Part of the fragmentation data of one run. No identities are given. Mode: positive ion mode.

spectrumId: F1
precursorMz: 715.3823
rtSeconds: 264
mass_to_charge: [126.093, 298.102, 344.165, 397.181, 413.225, 464.145, 525.147, 657.372, 658.381, 715.383]
relInt: [1, 1, 1, 4, 1, 1, 1, 3, 1, 100]

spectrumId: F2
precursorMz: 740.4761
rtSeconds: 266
mass_to_charge: [133.088, 175.099, 177.115, 178.118, 221.141, 265.167, 309.195, 723.449, 724.453, 740.475]
relInt: [100, 10, 69, 8, 17, 11, 7, 20, 11, 20]

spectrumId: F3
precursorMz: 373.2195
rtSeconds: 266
mass_to_charge: [102.068, 133.088, 144.078, 177.115, 178.119, 217.103, 221.143, 287.151, 331.177, 347.169]
relInt: [7, 100, 16, 69, 7, 9, 14, 7, 11, 7]

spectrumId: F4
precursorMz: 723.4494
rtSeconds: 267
mass_to_charge: [131.072, 133.088, 134.092, 175.099, 177.115, 178.117, 221.141, 265.171, 309.194, 723.443]
relInt: [10, 100, 12, 13, 55, 5, 8, 5, 6, 5]

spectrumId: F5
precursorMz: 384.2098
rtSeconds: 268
mass_to_charge: [133.087, 144.079, 177.114, 233.071, 240.117, 251.084, 381.198, 381.702, 382.201, 384.209]
relInt: [8, 6, 6, 7, 6, 4, 5, 13, 12, 100]

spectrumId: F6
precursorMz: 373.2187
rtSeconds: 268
mass_to_charge: [131.071, 133.087, 144.077, 160.041, 175.096, 177.114, 217.103, 221.140, 287.148, 331.176]
relInt: [10, 100, 15, 9, 9, 71, 11, 16, 11, 13]

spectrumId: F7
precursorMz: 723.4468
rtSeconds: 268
mass_to_charge: [103.039, 131.073, 133.087, 134.092, 175.098, 177.114, 178.116, 221.139, 309.188, 353.228]
relInt: [5, 11, 100, 7, 9, 55, 5, 10, 4, 5]

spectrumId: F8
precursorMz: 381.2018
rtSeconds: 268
mass_to_charge: [133.089, 177.113, 189.044, 207.056, 218.102, 233.073, 251.083, 277.098, 359.187, 381.202]
relInt: [14, 16, 18, 21, 18, 38, 19, 22, 31, 100]

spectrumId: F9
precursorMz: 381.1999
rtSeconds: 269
mass_to_charge: [133.087, 189.044, 196.086, 207.056, 218.101, 233.072, 251.082, 277.098, 359.187, 381.200]
relInt: [26, 23, 22, 20, 26, 47, 24, 25, 19, 100]

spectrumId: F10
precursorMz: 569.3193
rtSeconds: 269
mass_to_charge: [110.075, 183.116, 211.105, 303.173, 339.165, 384.230, 474.363, 567.227, 567.304, 569.320]
relInt: [2, 4, 2, 3, 3, 2, 3, 2, 38, 100]

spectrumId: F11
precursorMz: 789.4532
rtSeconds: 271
mass_to_charge: [133.087, 177.113, 786.500, 789.453]
relInt: [1, 1, 1, 100]

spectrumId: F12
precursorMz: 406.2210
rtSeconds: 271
mass_to_charge: [133.087, 144.078, 177.113, 218.101, 233.074, 251.085, 403.214, 403.714, 404.219, 406.222]
relInt: [7, 4, 6, 2, 3, 4, 3, 9, 5, 100]

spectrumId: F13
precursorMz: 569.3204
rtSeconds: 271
mass_to_charge: [136.073, 173.128, 197.131, 237.081, 274.116, 311.171, 403.210, 411.204, 567.305, 569.320]
relInt: [3, 2, 3, 3, 3, 2, 3, 2, 21, 100]

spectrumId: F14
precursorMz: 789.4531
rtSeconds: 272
mass_to_charge: [133.086, 177.114, 789.454]
relInt: [1, 1, 100]

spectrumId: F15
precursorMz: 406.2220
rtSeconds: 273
mass_to_charge: [133.088, 144.078, 161.064, 177.113, 218.101, 233.072, 403.217, 403.716, 404.217, 406.222]
relInt: [4, 2, 2, 4, 2, 4, 3, 5, 5, 100]

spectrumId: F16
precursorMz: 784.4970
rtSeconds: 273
mass_to_charge: [131.071, 133.087, 134.092, 175.098, 177.114, 221.139, 265.168, 767.471, 768.470, 784.497]
relInt: [8, 100, 8, 12, 60, 11, 10, 20, 7, 17]

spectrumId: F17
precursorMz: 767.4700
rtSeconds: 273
mass_to_charge: [131.072, 133.087, 134.089, 155.070, 175.096, 177.113, 178.118, 182.082, 221.140, 265.167]
relInt: [5, 100, 11, 5, 16, 61, 7, 6, 14, 7]

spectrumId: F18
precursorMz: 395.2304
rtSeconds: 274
mass_to_charge: [118.066, 133.087, 144.078, 164.073, 177.113, 190.088, 191.089, 272.130, 351.173, 352.177]
relInt: [21, 56, 13, 20, 29, 65, 10, 26, 100, 14]

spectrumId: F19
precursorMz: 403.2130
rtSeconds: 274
mass_to_charge: [133.087, 144.079, 161.064, 177.113, 189.047, 233.070, 251.081, 277.098, 381.198, 403.212]
relInt: [36, 20, 15, 25, 18, 28, 22, 21, 21, 100]

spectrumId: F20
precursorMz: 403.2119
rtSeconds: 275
mass_to_charge: [174.074, 177.113, 189.045, 196.085, 233.070, 240.109, 251.080, 277.099, 381.198, 403.212]
relInt: [19, 27, 16, 22, 29, 17, 18, 28, 30, 100]

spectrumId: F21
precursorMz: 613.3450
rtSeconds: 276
mass_to_charge: [180.100, 306.111, 373.168, 470.234, 595.234, 611.328, 613.347]
relInt: [5, 4, 3, 3, 3, 63, 100]

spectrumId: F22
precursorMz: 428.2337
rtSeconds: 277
mass_to_charge: [133.086, 144.075, 177.112, 207.054, 251.082, 403.711, 425.225, 425.726, 426.231, 428.234]
relInt: [5, 3, 6, 2, 3, 3, 5, 6, 4, 100]

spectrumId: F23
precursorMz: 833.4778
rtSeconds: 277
mass_to_charge: [133.085, 134.090, 177.115, 221.135, 353.217, 813.492, 829.535, 830.380, 831.374, 833.477]
relInt: [2, 1, 1, 1, 1, 1, 1, 1, 1, 100]

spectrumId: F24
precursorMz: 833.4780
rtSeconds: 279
mass_to_charge: [133.085, 134.088, 155.073, 177.113, 178.115, 565.093, 829.373, 829.525, 830.367, 833.478]
relInt: [2, 1, 1, 1, 1, 1, 1, 1, 1, 100]

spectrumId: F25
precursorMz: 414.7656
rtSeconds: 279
mass_to_charge: [122.072, 133.087, 144.077, 146.098, 159.094, 170.058, 177.113, 180.107, 199.096, 221.137]
relInt: [17, 100, 33, 21, 18, 20, 93, 20, 18, 19]

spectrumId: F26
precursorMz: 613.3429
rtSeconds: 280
mass_to_charge: [159.065, 166.090, 180.103, 231.127, 292.088, 345.173, 404.117, 611.181, 611.334, 613.344]
relInt: [4, 5, 7, 3, 4, 4, 3, 3, 13, 100]

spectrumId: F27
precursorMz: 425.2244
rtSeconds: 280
mass_to_charge: [133.088, 180.102, 196.082, 207.055, 233.072, 240.113, 262.128, 277.098, 321.125, 425.225]
relInt: [47, 100, 18, 21, 18, 18, 18, 33, 18, 90]

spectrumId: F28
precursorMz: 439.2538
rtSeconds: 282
mass_to_charge: [133.088, 134.091, 144.074, 150.054, 177.113, 221.139, 240.123, 299.138, 317.150, 437.236]
relInt: [100, 22, 56, 78, 94, 23, 29, 60, 75, 35]

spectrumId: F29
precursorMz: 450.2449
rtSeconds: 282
mass_to_charge: [120.079, 133.085, 166.089, 177.114, 180.103, 207.053, 221.137, 447.236, 447.736, 450.245]
relInt: [4, 7, 4, 4, 4, 3, 3, 7, 8, 100]

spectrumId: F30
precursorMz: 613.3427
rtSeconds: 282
mass_to_charge: [116.068, 166.084, 180.103, 268.103, 305.190, 317.142, 345.178, 455.189, 611.331, 613.342]
relInt: [5, 6, 5, 5, 5, 6, 8, 5, 17, 100]

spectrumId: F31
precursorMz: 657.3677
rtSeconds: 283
mass_to_charge: [136.077, 147.044, 150.058, 180.100, 181.107, 217.097, 305.191, 361.173, 655.355, 657.366]
relInt: [5, 6, 7, 5, 5, 5, 5, 11, 82, 100]

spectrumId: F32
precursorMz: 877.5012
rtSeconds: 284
mass_to_charge: [175.093, 180.102, 229.148, 305.189, 310.127, 373.182, 572.169, 874.406, 875.383, 877.501]
relInt: [2, 11, 2, 5, 2, 2, 4, 3, 2, 100]

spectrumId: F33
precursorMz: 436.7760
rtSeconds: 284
mass_to_charge: [124.080, 133.086, 144.077, 166.088, 177.113, 180.103, 221.139, 231.114, 347.160, 435.228]
relInt: [23, 100, 18, 24, 82, 30, 24, 17, 27, 21]

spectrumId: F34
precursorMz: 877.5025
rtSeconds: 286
mass_to_charge: [155.068, 180.103, 305.186, 356.186, 403.105, 476.183, 572.160, 583.303, 874.408, 877.502]
relInt: [8, 27, 7, 8, 8, 6, 10, 9, 11, 100]

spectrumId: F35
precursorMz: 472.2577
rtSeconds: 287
mass_to_charge: [133.087, 144.074, 166.088, 168.096, 180.105, 345.184, 347.172, 469.252, 469.751, 472.259]
relInt: [8, 6, 5, 4, 6, 10, 7, 11, 6, 100]

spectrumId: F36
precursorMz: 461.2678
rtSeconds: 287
mass_to_charge: [133.087, 144.077, 166.089, 177.113, 180.104, 181.104, 217.104, 221.138, 316.123, 332.177]
relInt: [100, 27, 31, 86, 20, 15, 14, 23, 14, 15]

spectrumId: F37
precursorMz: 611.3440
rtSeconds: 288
mass_to_charge: [343.166, 344.174, 345.181, 346.185, 470.267, 471.268, 486.261, 487.264, 609.325, 611.345]
relInt: [51, 46, 95, 18, 64, 30, 59, 23, 21, 100]

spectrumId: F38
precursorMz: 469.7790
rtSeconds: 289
mass_to_charge: [126.090, 144.077, 166.089, 177.111, 180.101, 196.091, 275.210, 345.182, 346.184, 347.172]
relInt: [15, 32, 13, 14, 19, 14, 18, 64, 18, 100]

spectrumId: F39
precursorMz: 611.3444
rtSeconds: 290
mass_to_charge: [343.164, 344.173, 345.182, 346.187, 469.254, 470.266, 471.269, 486.261, 487.263, 611.342]
relInt: [41, 29, 89, 22, 10, 88, 20, 54, 20, 100]

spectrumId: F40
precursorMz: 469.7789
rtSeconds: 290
mass_to_charge: [133.087, 144.077, 166.088, 168.078, 301.169, 303.184, 345.182, 346.183, 347.171, 348.174]
relInt: [16, 8, 14, 15, 10, 8, 23, 13, 100, 19]

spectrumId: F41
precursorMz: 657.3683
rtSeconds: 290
mass_to_charge: [180.096, 236.066, 343.171, 469.257, 471.215, 516.164, 638.323, 655.357, 655.850, 657.367]
relInt: [17, 10, 11, 11, 11, 10, 14, 33, 21, 100]

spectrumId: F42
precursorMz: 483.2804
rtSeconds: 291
mass_to_charge: [133.086, 137.083, 144.074, 177.111, 221.140, 261.154, 283.168, 292.095, 361.188, 481.263]
relInt: [100, 23, 52, 86, 23, 23, 24, 24, 26, 63]

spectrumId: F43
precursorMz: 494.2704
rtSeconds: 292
mass_to_charge: [133.085, 144.079, 166.089, 177.113, 180.102, 206.092, 221.134, 491.265, 491.753, 494.270]
relInt: [9, 8, 7, 7, 7, 5, 6, 9, 8, 100]

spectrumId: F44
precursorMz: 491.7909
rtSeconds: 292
mass_to_charge: [120.079, 121.087, 133.087, 136.079, 166.087, 177.114, 180.100, 229.156, 279.169, 490.196]
relInt: [57, 46, 81, 60, 46, 100, 95, 45, 64, 69]

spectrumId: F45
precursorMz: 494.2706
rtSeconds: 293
mass_to_charge: [133.086, 144.074, 166.084, 175.068, 177.111, 206.085, 396.325, 491.259, 491.761, 494.270]
relInt: [6, 11, 10, 6, 6, 8, 6, 9, 8, 100]

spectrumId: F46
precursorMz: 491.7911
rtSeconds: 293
mass_to_charge: [122.061, 133.086, 139.039, 144.078, 147.117, 180.102, 181.105, 185.128, 215.135, 490.234]
relInt: [61, 98, 62, 88, 63, 100, 59, 60, 66, 64]

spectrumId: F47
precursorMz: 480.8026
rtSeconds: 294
mass_to_charge: [126.093, 133.086, 139.033, 144.075, 159.092, 177.114, 180.103, 205.104, 283.131, 339.231]
relInt: [23, 100, 26, 39, 25, 66, 48, 23, 30, 24]

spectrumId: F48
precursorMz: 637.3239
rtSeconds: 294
mass_to_charge: [343.165, 344.173, 345.176, 469.257, 470.260, 512.238, 513.239, 635.312, 637.325]
relInt: [46, 100, 22, 19, 8, 15, 6, 5, 25]

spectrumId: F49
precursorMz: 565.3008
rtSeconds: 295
mass_to_charge: [180.100, 271.145, 272.152, 273.155, 397.231, 440.220, 441.222, 442.230, 563.295, 565.303]
relInt: [15, 100, 98, 14, 21, 22, 13, 12, 11, 40]

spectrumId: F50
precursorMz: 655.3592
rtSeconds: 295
mass_to_charge: [126.090, 133.084, 155.077, 180.100, 228.133, 410.182, 652.340, 652.821, 653.711, 655.353]
relInt: [14, 29, 14, 15, 18, 17, 16, 23, 14, 100]

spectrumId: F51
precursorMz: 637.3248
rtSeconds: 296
mass_to_charge: [343.166, 344.174, 345.177, 469.258, 470.261, 512.240, 513.244, 637.325]
relInt: [36, 100, 22, 21, 6, 13, 5, 36]

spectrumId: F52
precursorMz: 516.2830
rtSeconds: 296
mass_to_charge: [133.086, 177.113, 180.104, 225.122, 226.119, 347.158, 391.198, 513.276, 513.776, 516.284]
relInt: [11, 9, 10, 15, 13, 10, 16, 9, 11, 100]

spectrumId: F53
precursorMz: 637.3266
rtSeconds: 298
mass_to_charge: [343.167, 344.175, 345.177, 469.259, 470.262, 512.241, 637.326]
relInt: [35, 100, 20, 14, 6, 12, 32]

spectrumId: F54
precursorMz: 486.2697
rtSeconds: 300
mass_to_charge: [126.091, 178.098, 180.100, 196.107, 343.176, 345.145, 349.138, 361.188, 362.191, 486.271]
relInt: [6, 7, 8, 8, 10, 13, 8, 100, 26, 30]

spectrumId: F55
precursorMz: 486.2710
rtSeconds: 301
mass_to_charge: [138.091, 168.066, 180.101, 196.108, 343.179, 345.142, 359.195, 361.187, 362.188, 486.270]
relInt: [8, 9, 9, 10, 12, 12, 23, 100, 25, 23]

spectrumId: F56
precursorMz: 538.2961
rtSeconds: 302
mass_to_charge: [124.074, 133.089, 137.060, 149.063, 219.069, 232.075, 317.151, 334.085, 339.125, 538.292]
relInt: [20, 27, 15, 19, 16, 36, 15, 17, 15, 100]

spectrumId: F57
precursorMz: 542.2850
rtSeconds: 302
mass_to_charge: [136.075, 180.103, 240.108, 271.147, 317.151, 382.216, 419.154, 442.229, 539.302, 542.283]
relInt: [9, 10, 9, 9, 22, 11, 11, 10, 10, 100]

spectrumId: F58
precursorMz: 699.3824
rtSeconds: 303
mass_to_charge: [120.078, 133.087, 180.101, 393.201, 437.241, 525.285, 696.360, 696.868, 697.365, 699.382]
relInt: [18, 20, 22, 15, 14, 14, 20, 17, 14, 100]

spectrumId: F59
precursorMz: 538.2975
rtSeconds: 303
mass_to_charge: [116.068, 120.077, 133.085, 146.095, 156.074, 177.112, 180.101, 361.179, 535.292, 538.297]
relInt: [19, 18, 49, 18, 19, 17, 47, 19, 24, 100]

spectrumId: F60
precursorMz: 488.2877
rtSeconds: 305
mass_to_charge: [110.070, 178.097, 180.102, 184.109, 196.108, 197.110, 345.145, 361.189, 486.269, 488.287]
relInt: [7, 31, 9, 10, 100, 10, 8, 11, 5, 17]

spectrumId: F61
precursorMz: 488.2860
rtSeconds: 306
mass_to_charge: [168.102, 178.097, 180.103, 184.110, 196.108, 197.111, 345.144, 361.186, 474.350, 488.287]
relInt: [4, 26, 9, 9, 100, 7, 8, 7, 4, 16]

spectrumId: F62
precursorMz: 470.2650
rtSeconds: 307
mass_to_charge: [126.090, 166.086, 180.102, 344.175, 345.181, 346.182, 347.188, 470.265]
relInt: [6, 9, 8, 7, 100, 21, 4, 54]

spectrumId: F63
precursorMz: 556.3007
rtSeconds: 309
mass_to_charge: [120.084, 150.088, 164.070, 168.101, 180.100, 290.154, 293.183, 331.166, 554.286, 556.299]
relInt: [11, 14, 11, 12, 11, 9, 11, 19, 11, 100]

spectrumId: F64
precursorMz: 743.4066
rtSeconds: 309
mass_to_charge: [113.061, 133.083, 180.105, 349.193, 460.091, 589.305, 713.956, 740.872, 741.347, 743.402]
relInt: [22, 14, 22, 15, 15, 17, 15, 15, 17, 100]

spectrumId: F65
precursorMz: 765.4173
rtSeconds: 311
mass_to_charge: [133.085, 168.062, 180.104, 181.103, 275.170, 404.095, 469.256, 762.402, 762.902, 765.416]
relInt: [41, 28, 43, 19, 18, 19, 19, 18, 22, 100]

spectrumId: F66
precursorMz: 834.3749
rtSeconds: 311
mass_to_charge: [180.100, 181.104, 305.185, 306.185, 530.192]
relInt: [100, 10, 14, 7, 12]

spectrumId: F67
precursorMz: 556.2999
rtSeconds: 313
mass_to_charge: [120.079, 168.104, 180.100, 242.079, 254.118, 331.163, 405.219, 456.245, 554.282, 556.300]
relInt: [12, 13, 15, 11, 10, 10, 10, 13, 11, 100]

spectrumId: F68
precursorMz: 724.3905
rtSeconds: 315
mass_to_charge: [126.089, 180.101, 470.264, 474.222, 475.228, 599.307, 600.310, 601.318, 722.360, 724.388]
relInt: [5, 8, 6, 44, 7, 61, 22, 8, 5, 100]

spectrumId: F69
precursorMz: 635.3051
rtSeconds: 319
mass_to_charge: [343.127, 344.130, 344.168, 345.144, 345.170, 450.199, 510.222, 511.225, 512.230, 635.304]
relInt: [28, 9, 15, 5, 5, 5, 100, 32, 9, 33]

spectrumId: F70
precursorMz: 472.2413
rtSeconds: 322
mass_to_charge: [124.074, 168.063, 168.101, 180.101, 181.103, 303.168, 304.169, 347.157, 348.160]
relInt: [5, 12, 13, 100, 16, 15, 5, 27, 4]

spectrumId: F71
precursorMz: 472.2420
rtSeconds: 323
mass_to_charge: [124.075, 168.062, 168.101, 180.100, 181.103, 303.168, 347.159]
relInt: [5, 13, 13, 100, 14, 19, 13]

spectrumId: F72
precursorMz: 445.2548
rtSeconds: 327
mass_to_charge: [110.061, 128.069, 161.133, 180.101, 201.163, 255.207, 267.169, 273.220, 430.328, 431.334]
relInt: [4, 20, 12, 5, 4, 8, 4, 5, 100, 15]

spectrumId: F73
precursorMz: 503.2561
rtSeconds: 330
mass_to_charge: [126.092, 152.072, 166.082, 168.101, 180.100, 206.117, 284.130, 300.142, 301.152, 503.256]
relInt: [18, 15, 15, 25, 61, 15, 14, 16, 15, 100]

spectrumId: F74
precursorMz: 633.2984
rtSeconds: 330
mass_to_charge: [115.072, 180.100, 181.100, 297.140, 341.131, 342.139, 344.159, 401.132, 509.211, 510.224]
relInt: [30, 51, 21, 29, 100, 25, 24, 28, 23, 36]

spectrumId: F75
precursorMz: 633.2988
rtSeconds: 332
mass_to_charge: [119.089, 130.079, 168.101, 180.101, 210.101, 297.134, 323.114, 339.119, 341.133, 342.137]
relInt: [28, 26, 41, 53, 31, 62, 38, 50, 100, 28]

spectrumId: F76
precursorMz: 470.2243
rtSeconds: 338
mass_to_charge: [129.087, 166.047, 180.101, 317.139, 327.129, 345.141, 346.144, 429.259]
relInt: [4, 5, 13, 8, 5, 100, 17, 6]

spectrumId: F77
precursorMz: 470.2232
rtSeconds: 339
mass_to_charge: [129.087, 180.100, 327.133, 345.140, 346.144, 347.149]
relInt: [5, 11, 6, 100, 21, 7]

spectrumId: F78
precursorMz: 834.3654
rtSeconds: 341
mass_to_charge: [180.100, 181.103, 305.182, 530.189, 531.193]
relInt: [100, 10, 13, 16, 5]

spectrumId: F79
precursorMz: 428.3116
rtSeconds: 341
mass_to_charge: [136.108, 149.101, 168.098, 180.097, 255.208, 257.161, 287.135, 300.185, 331.123, 428.310]
relInt: [28, 28, 25, 47, 24, 26, 22, 26, 22, 100]

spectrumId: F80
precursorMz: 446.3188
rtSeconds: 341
mass_to_charge: [128.068, 180.103, 255.205, 271.204, 273.217, 428.311, 429.315, 430.325, 430.389, 431.328]
relInt: [20, 8, 8, 9, 8, 100, 33, 78, 7, 19]

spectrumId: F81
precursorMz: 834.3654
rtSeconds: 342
mass_to_charge: [180.100, 181.103, 305.183, 530.189, 531.192]
relInt: [100, 12, 11, 19, 5]

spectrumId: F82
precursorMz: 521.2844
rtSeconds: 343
mass_to_charge: [149.058, 152.068, 163.073, 180.100, 187.132, 231.110, 274.145, 461.204, 519.326, 521.287]
relInt: [15, 19, 15, 35, 16, 15, 14, 18, 15, 100]

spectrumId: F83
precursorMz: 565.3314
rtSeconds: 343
mass_to_charge: [168.100, 180.101, 287.178, 315.166, 412.254, 422.240, 423.246, 440.247, 441.253, 563.341]
relInt: [17, 44, 18, 100, 16, 69, 45, 17, 36, 26]

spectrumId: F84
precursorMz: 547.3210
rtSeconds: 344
mass_to_charge: [180.099, 272.147, 273.151, 297.155, 298.163, 299.167, 422.239, 423.241, 424.247, 547.319]
relInt: [19, 37, 10, 51, 100, 41, 77, 32, 11, 60]

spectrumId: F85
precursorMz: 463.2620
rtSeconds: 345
mass_to_charge: [161.128, 173.094, 180.099, 199.109, 255.205, 274.226, 296.164, 427.290, 444.301, 445.300]
relInt: [27, 20, 100, 21, 25, 23, 34, 21, 54, 30]

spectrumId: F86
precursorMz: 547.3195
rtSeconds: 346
mass_to_charge: [180.099, 271.141, 272.149, 273.152, 297.156, 298.162, 299.167, 422.237, 423.240, 547.320]
relInt: [27, 9, 27, 11, 38, 100, 25, 56, 28, 49]

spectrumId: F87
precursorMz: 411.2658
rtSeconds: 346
mass_to_charge: [109.099, 161.099, 180.101, 192.102, 227.100, 234.103, 308.220, 351.242, 357.061, 411.265]
relInt: [9, 13, 12, 10, 9, 9, 13, 19, 11, 100]

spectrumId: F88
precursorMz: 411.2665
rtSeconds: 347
mass_to_charge: [126.090, 147.107, 163.115, 175.066, 180.097, 187.145, 288.174, 314.206, 351.248, 411.269]
relInt: [29, 14, 14, 15, 21, 15, 11, 12, 15, 100]

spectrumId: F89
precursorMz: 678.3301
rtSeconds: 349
mass_to_charge: [166.082, 180.101, 213.159, 217.105, 222.117, 386.234, 398.179, 415.179, 416.186, 678.330]
relInt: [27, 38, 26, 20, 20, 20, 20, 99, 31, 100]

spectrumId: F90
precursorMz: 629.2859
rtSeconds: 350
mass_to_charge: [126.087, 155.063, 180.099, 202.080, 303.165, 327.123, 328.123, 329.140, 377.173, 502.250]
relInt: [36, 36, 100, 51, 79, 100, 35, 56, 44, 42]

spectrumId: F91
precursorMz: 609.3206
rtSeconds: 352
mass_to_charge: [124.074, 180.099, 181.102, 182.104, 287.132, 303.165, 304.168, 317.144, 486.252, 607.320]
relInt: [6, 100, 11, 5, 5, 49, 10, 6, 4, 4]

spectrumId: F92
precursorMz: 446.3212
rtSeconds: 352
mass_to_charge: [161.135, 271.201, 273.219, 375.068, 384.045, 386.042, 393.077, 428.312, 429.306, 430.324]
relInt: [20, 37, 26, 40, 34, 23, 32, 100, 42, 55]

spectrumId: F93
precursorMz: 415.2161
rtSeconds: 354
mass_to_charge: [121.038, 137.057, 138.061, 139.048, 161.129, 163.073, 166.082, 168.096, 206.087, 415.214]
relInt: [16, 100, 15, 56, 9, 10, 10, 12, 8, 24]

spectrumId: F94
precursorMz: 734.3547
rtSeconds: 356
mass_to_charge: [180.100, 322.124, 328.121, 357.102, 442.184, 471.205, 472.210, 596.290, 597.286, 734.352]
relInt: [30, 10, 10, 9, 12, 68, 23, 27, 10, 100]

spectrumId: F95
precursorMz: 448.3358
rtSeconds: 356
mass_to_charge: [145.098, 156.103, 161.129, 180.097, 255.206, 273.219, 428.311, 430.325, 431.327, 448.336]
relInt: [10, 10, 18, 12, 18, 33, 12, 100, 38, 16]

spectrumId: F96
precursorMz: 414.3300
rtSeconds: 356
mass_to_charge: [121.099, 137.057, 139.048, 161.129, 168.101, 180.096, 185.085, 272.149, 412.291, 414.331]
relInt: [13, 100, 89, 13, 18, 15, 15, 14, 14, 50]

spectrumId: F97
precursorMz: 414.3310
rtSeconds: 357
mass_to_charge: [112.075, 121.039, 137.057, 138.060, 139.046, 140.051, 161.130, 168.095, 214.050, 414.330]
relInt: [38, 32, 94, 24, 73, 25, 20, 22, 27, 100]

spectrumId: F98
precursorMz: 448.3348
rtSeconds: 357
mass_to_charge: [161.129, 168.097, 180.098, 255.208, 273.217, 274.223, 293.213, 430.326, 431.329, 448.336]
relInt: [60, 34, 26, 33, 76, 21, 20, 100, 45, 38]

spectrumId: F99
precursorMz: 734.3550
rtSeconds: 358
mass_to_charge: [121.068, 126.089, 180.101, 301.151, 469.199, 471.208, 472.207, 596.291, 597.291, 734.355]
relInt: [13, 12, 14, 17, 14, 100, 27, 24, 11, 70]

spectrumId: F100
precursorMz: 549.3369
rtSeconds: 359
mass_to_charge: [180.097, 285.155, 299.172, 300.179, 301.185, 424.253, 425.260, 426.265, 547.355, 549.338]
relInt: [6, 5, 73, 100, 30, 21, 22, 14, 6, 32]

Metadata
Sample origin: Homo sapiens
Acquired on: maXis
Study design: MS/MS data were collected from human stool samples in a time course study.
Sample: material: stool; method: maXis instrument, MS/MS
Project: Human Stool Study from Human Stool
Tags: Human, Time Course, Stool
